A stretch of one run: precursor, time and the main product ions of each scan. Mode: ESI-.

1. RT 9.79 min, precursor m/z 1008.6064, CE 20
mz,intensity
78.094,5
101.112,7
141.016,89
157.001,9
223.018,100
229.931,11
256.865,5
317.179,20
342.115,7
450.910,7
510.554,5
514.361,8
549.981,11
596.296,7
662.318,13
690.409,12
708.976,18
717.244,5
723.215,7
724.293,12
770.577,18
810.180,16
843.974,6
885.368,8
926.597,39
968.202,7
968.570,7
1008.600,24

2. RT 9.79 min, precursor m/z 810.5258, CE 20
mz,intensity
59.954,3
61.989,3
99.951,4
100.083,8
111.044,6
155.813,3
166.891,2
178.025,6
229.236,5
283.263,12
332.272,4
341.793,3
342.070,2
364.689,8
365.731,10
447.184,4
546.280,8
547.287,4
570.120,2
612.309,5
706.849,7
723.488,9
728.921,6
757.160,3
770.593,3
789.063,5
798.845,4
810.527,100

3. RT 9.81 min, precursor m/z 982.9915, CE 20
mz,intensity
61.989,100
65.015,8
141.016,66
223.019,46
277.983,9
317.829,5
328.227,15
410.104,13
415.226,8
501.050,8
523.607,10
543.166,6
555.717,5
590.021,6
604.919,11
738.143,18
774.972,9
795.871,10
805.987,8
806.983,21
807.146,7
807.989,22
808.986,42
824.981,15
858.494,13
901.529,14
953.186,6
982.988,25

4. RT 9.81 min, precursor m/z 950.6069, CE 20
mz,intensity
59.015,26
101.973,4
141.015,100
165.012,22
167.012,14
179.814,6
191.858,8
241.216,11
264.239,11
277.031,4
311.799,10
322.873,8
347.017,4
361.259,6
435.677,6
463.288,4
518.056,7
621.281,4
643.110,6
685.614,4
767.087,6
767.262,6
786.485,4
786.883,7
824.059,9
865.503,5
876.578,8
903.586,10

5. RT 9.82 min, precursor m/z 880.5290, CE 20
mz,intensity
78.958,11
182.973,12
185.942,7
200.803,7
255.236,11
281.249,11
310.083,8
345.827,7
458.341,6
460.307,13
503.909,9
517.107,13
562.422,10
570.277,7
576.886,15
583.125,14
585.392,9
634.223,5
672.998,11
716.523,100
717.821,5
750.805,9
766.542,9
782.838,9
798.527,86
799.521,15
805.981,7
880.527,25

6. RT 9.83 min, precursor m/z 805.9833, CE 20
mz,intensity
59.013,11
82.914,3
84.028,3
213.952,3
215.133,4
286.789,3
310.279,9
387.710,3
397.333,4
413.695,4
420.992,4
449.891,3
506.025,5
531.526,5
540.722,6
543.951,4
546.905,5
587.467,3
612.152,4
633.978,4
662.765,2
723.484,10
724.531,3
732.484,9
732.557,23
745.605,5
757.074,3
805.984,100

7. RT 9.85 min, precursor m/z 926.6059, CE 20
mz,intensity
59.013,9
77.014,5
141.015,100
152.936,5
166.012,6
167.012,13
287.020,5
303.225,4
338.243,4
361.155,7
382.092,5
437.271,6
474.445,8
495.225,6
542.743,4
562.224,5
584.396,4
591.789,6
635.641,4
649.461,6
682.097,4
687.087,5
763.263,5
770.576,6
802.808,5
845.511,4
883.063,3
907.497,5

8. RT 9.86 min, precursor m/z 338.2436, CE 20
mz,intensity
45.993,11
77.041,2
83.050,9
112.079,15
119.945,9
120.910,4
128.106,15
174.097,5
184.235,4
195.894,6
207.146,10
215.914,4
224.177,10
225.161,4
265.145,6
273.267,2
284.200,19
286.324,12
302.010,6
310.119,2
320.199,13
320.233,8
338.244,100

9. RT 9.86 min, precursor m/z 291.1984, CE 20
mz,intensity
59.013,9
79.957,68
80.056,8
81.039,4
85.006,22
95.035,5
108.948,3
120.044,13
160.987,4
172.787,17
195.997,10
224.890,10
270.234,7
271.028,13
291.200,100

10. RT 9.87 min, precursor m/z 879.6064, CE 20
mz,intensity
169.988,5
224.869,5
282.790,3
335.093,10
344.948,4
380.050,7
457.828,4
489.873,4
514.952,4
558.496,6
608.386,4
615.265,10
664.926,4
690.280,5
712.162,6
715.523,5
716.508,6
723.745,11
730.407,5
796.459,3
797.529,4
798.609,12
799.160,3
803.164,4
805.984,10
835.125,8
857.965,6
879.606,100

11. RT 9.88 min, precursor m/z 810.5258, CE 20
mz,intensity
74.030,6
168.060,6
236.041,5
280.335,5
283.264,3
289.829,11
292.033,10
336.163,5
356.821,3
389.333,6
416.398,4
419.254,5
458.527,4
488.505,3
502.938,3
522.900,5
525.379,11
547.286,3
563.938,5
565.185,7
587.803,6
646.445,8
651.722,3
694.880,7
712.997,6
736.383,5
779.564,3
810.528,100

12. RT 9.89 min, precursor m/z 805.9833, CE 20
mz,intensity
42.939,4
59.016,4
168.971,8
217.987,12
255.225,6
261.149,6
281.168,4
284.264,3
321.668,4
351.797,4
477.781,4
500.273,4
543.960,6
559.298,4
561.877,3
592.034,3
603.972,4
667.680,5
673.971,6
724.717,5
726.927,5
732.554,44
732.851,4
766.492,4
770.631,3
783.460,3
785.981,4
805.983,100

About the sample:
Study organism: Mesocricetus auratus
MS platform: Agilent 6545 QTOF
Study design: Untargeted lipidomics of Syrian hamster brain across hibernation stages: torpor, arousal and euthermic control. The study uses iterative MS/MS to annotate brain lipids and re-identify a methylated lysophosphatidic acid that increases in torpor.
This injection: chromatography: Reversed phase; Agilent InfinityLab Poroshell 120 EC-C18 (100 x 3mm,2.7um); material: Brain
Study: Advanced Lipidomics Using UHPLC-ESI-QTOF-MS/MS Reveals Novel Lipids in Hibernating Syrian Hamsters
